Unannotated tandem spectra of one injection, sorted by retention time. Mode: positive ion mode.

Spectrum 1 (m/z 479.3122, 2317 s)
HIGH	215.0856 / 216.1429 / 343.2206 / 477.3159 / 479.3134
MID	97.0751 / 109.1037 / 161.1167 / 163.0029 / 183.0721 / 199.0890 / 199.1339 / 204.0990 / 218.0712 / 225.0757 / 244.1332 / 248.1773 / 297.0864 / 301.2075 / 321.1295 / 334.1578 / 382.1959 / 395.1898 / 405.2284 / 433.2425 / 434.2490 / 439.2661 / 442.4691

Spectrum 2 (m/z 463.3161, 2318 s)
HIGH	463.3193
MID	111.9137 / 149.0977 / 174.0865 / 180.0758 / 201.9900 / 209.0241 / 211.1310 / 212.2046 / 218.1798 / 221.0861 / 223.0623 / 225.0497 / 272.2036 / 277.2242 / 283.0331 / 299.0605 / 300.0693 / 301.0693 / 305.2074 / 315.2260 / 324.1625 / 362.1903 / 363.2585 / 375.2436 / 386.3201 / 391.1867 / 397.1849

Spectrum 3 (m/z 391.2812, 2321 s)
HIGH	147.0768 / 323.1955 / 388.2776 / 389.2030 / 389.2657 / 391.2799
MID	137.0530 / 148.0941 / 149.0219 / 149.1367 / 162.0902 / 205.1913 / 220.0613 / 237.1636 / 246.2605 / 284.7021 / 289.1391 / 297.1688 / 300.2006 / 318.3237 / 322.2856 / 323.2289 / 324.2309 / 341.1421 / 346.8747 / 348.1316 / 374.2985 / 389.1324

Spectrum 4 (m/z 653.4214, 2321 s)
HIGH	653.4219
MID	211.0041 / 231.1044 / 236.0958 / 242.1609 / 251.8065 / 297.1860 / 298.1846 / 317.1998 / 323.1752 / 326.3186 / 331.2268 / 341.1999 / 341.7080 / 383.3357 / 461.2632 / 484.2532 / 497.3262 / 499.3242 / 518.3643 / 576.2700 / 615.4600 / 620.9041 / 639.4924 / 650.4026 / 650.5561 / 651.3911 / 651.5573

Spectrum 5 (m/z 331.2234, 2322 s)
HIGH	331.2236
MID	240.2714
LOW	91.0554 / 109.0726 / 117.0829 / 127.9603 / 132.9694 / 165.1583 / 192.1404 / 195.0211 / 198.0156 / 203.0713 / 217.1469 / 219.0032 / 222.9443 / 241.2701 / 271.1349 / 275.1485 / 279.0951 / 289.1615 / 290.0933 / 302.1609 / 315.2719 / 317.1783 / 322.7103 / 329.1915 / 329.2350 / 329.6971

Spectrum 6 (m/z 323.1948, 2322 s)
HIGH	184.1663 / 281.1957 / 304.2423 / 321.2376 / 323.1988
MID	120.0368 / 135.0785 / 157.1275 / 203.1875 / 208.7794 / 223.0987 / 223.9492 / 224.1069 / 237.1817 / 252.0683 / 261.1257 / 265.1521 / 303.7083 / 306.1429 / 320.9726
LOW	321.3362

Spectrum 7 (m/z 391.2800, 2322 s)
HIGH	323.1923 / 391.2829
MID	108.0530 / 109.0478 / 132.0925 / 132.1130 / 149.0248 / 155.1022 / 163.1147 / 223.0601 / 266.2772 / 277.1514 / 307.2157 / 324.2041 / 344.0833 / 347.1707 / 376.1303 / 388.2759 / 388.2859 / 389.2000 / 389.2274 / 389.2657 / 389.3120
LOW	75.9527 / 213.1647 / 266.9949 / 321.2364 / 334.3104

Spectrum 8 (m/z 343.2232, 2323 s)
HIGH	341.2649 / 343.2235
MID	105.0739 / 123.0430 / 127.1628 / 131.0885 / 145.1557 / 154.1648 / 155.1145 / 162.8227 / 169.1258 / 176.1051 / 178.1300 / 179.1695 / 192.0356 / 210.1525 / 234.1407 / 283.2640 / 299.1983 / 301.2108 / 312.2281 / 312.3405 / 327.3178 / 328.2253 / 339.6959 / 341.2081 / 341.3518

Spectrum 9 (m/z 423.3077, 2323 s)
HIGH	385.1580 / 421.2944 / 423.3116
MID	93.0686 / 152.1072 / 164.0712 / 193.0955 / 213.1618 / 218.1572 / 219.1607 / 220.1792 / 297.1788 / 302.2093 / 303.9648 / 311.1045 / 324.3277 / 336.1968 / 341.1528 / 346.0118 / 352.1769 / 353.1733 / 356.2119 / 378.3051 / 402.3188 / 408.2407 / 420.3334 / 421.0056 / 421.3689

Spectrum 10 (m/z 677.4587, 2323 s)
HIGH	323.1961
MID	137.9624 / 216.8276 / 247.1725 / 248.1052 / 262.1584 / 269.0919 / 318.2063 / 320.1500 / 321.2374 / 324.1989 / 328.2793 / 347.2004 / 377.2638 / 439.2010 / 455.2152 / 468.3232 / 479.2674 / 590.5081 / 591.3736 / 609.8566 / 657.0434 / 660.3359 / 664.4720 / 668.8987 / 673.4794 / 675.4368 / 675.5142

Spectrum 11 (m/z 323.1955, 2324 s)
HIGH	309.2373 / 321.2406 / 323.1978
MID	99.0762 / 171.0582 / 209.0122 / 223.1700 / 225.0338 / 254.2517 / 261.1385 / 261.2445 / 263.1672 / 266.0856 / 266.8681 / 268.7625 / 281.1389 / 291.1783 / 310.1579 / 321.1400 / 321.1649 / 321.1935

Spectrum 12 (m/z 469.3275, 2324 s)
HIGH	111.0527 / 128.0728 / 148.0963 / 163.0714 / 251.1564 / 466.3622 / 467.0992 / 467.2993 / 469.3304
MID	121.1026 / 123.0452 / 123.1158 / 161.0863 / 174.0523 / 205.1056 / 243.1644 / 308.0249 / 316.9409 / 318.2453 / 327.3214 / 329.2060 / 375.9104 / 403.2727 / 406.3500 / 409.2297 / 450.3143 / 453.3286 / 456.3275

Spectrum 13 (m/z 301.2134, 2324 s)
HIGH	301.2115
MID	61.0055 / 109.0642 / 130.1542 / 133.0978 / 136.0720 / 139.0696 / 165.1633 / 202.2020 / 205.1427 / 210.9114 / 212.2362 / 229.8752 / 248.1145 / 250.1173 / 251.1217 / 254.9690 / 256.2536 / 282.0534 / 299.1519 / 299.1916
LOW	91.0534 / 187.0901 / 251.1974

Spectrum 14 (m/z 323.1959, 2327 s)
HIGH	321.2408 / 323.1953
MID	177.1279 / 187.1336 / 225.0546
LOW	88.0644 / 96.0684 / 132.1746 / 135.0761 / 137.1296 / 144.1892 / 151.0272 / 152.0335 / 186.2205 / 209.0121 / 243.2170 / 275.1912 / 303.2541 / 305.1725 / 308.2657 / 321.1310 / 321.1648 / 321.1933

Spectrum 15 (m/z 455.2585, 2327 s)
HIGH	453.3329 / 455.2574
MID	149.0951 / 159.1157 / 176.0258 / 230.1797 / 271.1315 / 282.8288 / 305.1378 / 313.8395 / 315.1720 / 318.2097 / 322.0351 / 322.2172 / 323.1963 / 325.2195 / 353.2448 / 365.0687 / 381.2584 / 388.2730 / 391.2612 / 394.3200 / 405.2720 / 408.2524 / 434.9161 / 438.4073 / 443.2639 / 453.2593

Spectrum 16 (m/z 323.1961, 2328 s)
HIGH	323.1968
MID	215.8417 / 308.0354 / 321.2400 / 321.3171
LOW	78.9864 / 137.0249 / 233.1344 / 240.1437 / 254.2454 / 257.2576 / 263.8388 / 272.9622 / 292.1294 / 310.8519 / 320.3173 / 320.9156 / 321.2007

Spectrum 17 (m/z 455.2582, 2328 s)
HIGH	135.1177 / 165.0892 / 171.0089 / 215.1497 / 267.2159 / 285.1148 / 312.1613 / 333.1659 / 352.3522 / 366.3203 / 393.2665 / 453.1128 / 453.2625 / 453.3476 / 455.2599
MID	105.0351 / 188.1118 / 242.1606 / 311.2588 / 323.2072 / 350.1827 / 376.8752 / 391.2612 / 392.2653 / 413.2632 / 452.2411 / 452.9561 / 453.2958

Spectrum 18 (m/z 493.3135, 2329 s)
HIGH	491.2988 / 493.3100
MID	111.0381 / 144.1057 / 190.8798 / 202.1229 / 214.9631 / 245.1161 / 256.9578 / 280.9189 / 286.2712 / 320.0290 / 358.2381 / 361.1804 / 365.3122 / 384.4030 / 403.3766 / 424.1210 / 427.2812 / 428.2803 / 447.2849 / 455.3510 / 457.3181 / 459.7798 / 490.3018 / 490.3556 / 491.3892 / 491.4749

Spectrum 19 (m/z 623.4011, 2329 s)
HIGH	323.1968 / 324.2029 / 623.3990
MID	195.1071 / 252.9688 / 281.1655 / 282.2825 / 294.1383 / 331.2334 / 338.3553 / 339.1973 / 343.2290 / 344.2254 / 345.2401 / 347.1923 / 367.1808 / 474.2294 / 484.2173 / 585.2705 / 586.4644 / 604.6033 / 605.6051 / 620.4194 / 620.6454 / 620.8914 / 621.2996 / 621.3837 / 621.4427

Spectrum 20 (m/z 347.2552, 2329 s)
HIGH	335.2090 / 345.2409 / 347.2560
MID	54.0789 / 97.1318 / 158.0962 / 173.1324 / 203.1221 / 217.1936 / 220.2085 / 231.1796 / 233.1039 / 242.1852 / 249.0300 / 252.1501 / 255.0038 / 255.8016 / 289.1487 / 295.0224 / 318.1671 / 327.9728 / 345.1648 / 345.2941

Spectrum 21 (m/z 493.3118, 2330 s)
HIGH	227.0941 / 427.2849 / 493.3121
MID	115.9557 / 164.9205 / 175.8332 / 205.0770 / 231.0798 / 242.1171 / 256.1134 / 270.2447 / 312.1540 / 350.2383 / 358.2340 / 368.6993 / 403.3600 / 403.8118 / 417.3079 / 428.2782 / 449.3143 / 451.2726 / 451.3614 / 452.1519 / 469.3736 / 471.2412 / 490.3156 / 490.3758 / 490.8221

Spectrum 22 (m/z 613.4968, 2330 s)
HIGH	611.4156 / 611.4645 / 613.5001
MID	161.1341 / 201.1173 / 202.1142 / 202.1510 / 217.1499 / 218.1532 / 281.2655 / 301.1761 / 323.1926 / 333.1438 / 335.0561 / 336.2496 / 338.1797 / 339.1611 / 339.2638 / 341.1525 / 367.3028 / 392.3241 / 394.2173 / 482.2062 / 486.3116 / 540.3734 / 610.4073 / 610.5157 / 611.3296

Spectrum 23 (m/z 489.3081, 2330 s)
HIGH	487.3251 / 487.3569 / 489.3082
MID	135.0067 / 135.0576 / 137.0574 / 153.0037 / 190.1250 / 193.1230 / 227.0761 / 267.1344 / 297.2677 / 318.0677 / 387.0942 / 397.0340 / 399.2485 / 408.1278 / 415.6721 / 417.3689 / 422.7374 / 444.3784 / 449.3185 / 484.8872 / 486.2791 / 486.3380 / 487.2024 / 487.2684 / 487.5142

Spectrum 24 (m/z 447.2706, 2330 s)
HIGH	239.8539 / 255.1690 / 377.2679 / 387.2116 / 431.2664 / 447.2707
MID	83.0354 / 137.0644 / 149.1340 / 157.1049 / 162.1380 / 166.1642 / 173.0984 / 211.0991 / 216.1748 / 251.9125 / 297.1375 / 345.1648 / 373.2157 / 378.2584 / 380.2881 / 382.3310 / 390.3411 / 416.2441 / 430.3902 / 434.2485 / 444.2527 / 444.3151

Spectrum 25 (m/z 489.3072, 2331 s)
HIGH	489.3103
MID	130.1587 / 133.0656 / 161.1291 / 176.0733 / 181.0779 / 186.0306 / 190.1220 / 203.1023 / 211.0587 / 226.1510 / 227.0782 / 283.1801 / 290.8728 / 360.9421 / 404.3557 / 414.3351 / 425.2111 / 427.2888 / 430.8360 / 441.3106 / 445.2720 / 446.2757 / 449.2849 / 476.2109 / 487.3250 / 487.3553 / 487.4208

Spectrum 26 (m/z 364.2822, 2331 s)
HIGH	364.2829
MID	110.0614 / 113.1141 / 119.0864 / 163.1044 / 163.9386 / 165.0840 / 171.9177 / 174.8272 / 186.0360 / 226.9503 / 257.2543 / 262.1872 / 267.2060 / 285.2188 / 303.2299 / 309.7726 / 320.1712 / 329.2492 / 338.2785 / 347.2595 / 349.1895 / 360.8665 / 361.2709 / 361.3163 / 362.2529 / 362.2810 / 362.3207

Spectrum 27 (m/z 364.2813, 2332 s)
HIGH	364.2834
MID	104.9699 / 125.0566 / 147.1129 / 155.0601 / 155.0848 / 165.0279 / 172.1917 / 177.8143 / 180.0865 / 182.1207 / 205.1000 / 213.1560 / 239.0908 / 261.1803 / 289.2133 / 291.1920 / 309.2200 / 312.9279 / 318.7707 / 319.1615 / 324.0945 / 324.1948 / 332.1538 / 337.2772 / 361.2863 / 362.2122 / 362.2490

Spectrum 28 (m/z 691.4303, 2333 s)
HIGH	323.1884 / 364.2781 / 365.2781 / 687.4393 / 688.4377 / 688.4824 / 691.4365
MID	155.0724 / 184.0689 / 203.1053 / 205.8384 / 218.1563 / 250.1394 / 317.2137 / 321.2383 / 361.2031 / 372.3405 / 410.1679 / 411.2441 / 479.3066 / 485.3257 / 495.3053 / 552.4757 / 634.5723 / 671.9321 / 673.2732 / 689.4440 / 689.5147

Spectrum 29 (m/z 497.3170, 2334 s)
HIGH	427.2845 / 428.2848 / 495.3231 / 497.3226
MID	87.0651 / 90.9737 / 118.9975 / 191.1382 / 194.0253 / 205.0203 / 214.0456 / 219.0592 / 223.0929 / 226.9565 / 250.0734 / 258.1517 / 277.2177 / 294.2308 / 325.2594 / 356.2608 / 427.1906 / 427.3367 / 428.6883 / 430.3217 / 454.3755 / 455.2978 / 475.4045 / 495.3769

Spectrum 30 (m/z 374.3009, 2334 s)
HIGH	374.3014
MID	115.0388 / 126.0363 / 145.0288 / 161.1369 / 173.0934 / 177.0434 / 194.0281 / 222.0869 / 239.0602 / 249.0774 / 280.0563 / 306.0386 / 306.1221 / 315.3038 / 333.1406 / 345.2465 / 357.1624 / 357.2300 / 359.3006 / 362.2245 / 371.2361 / 372.2477
LOW	253.1178 / 355.2105 / 371.2706

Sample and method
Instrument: maXis
Run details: dose: 10 mg per 100 uL; run type: medium control; material: plant feed
Project: Autism MIA mouse model 20140808
Keywords: proteomics
MassIVE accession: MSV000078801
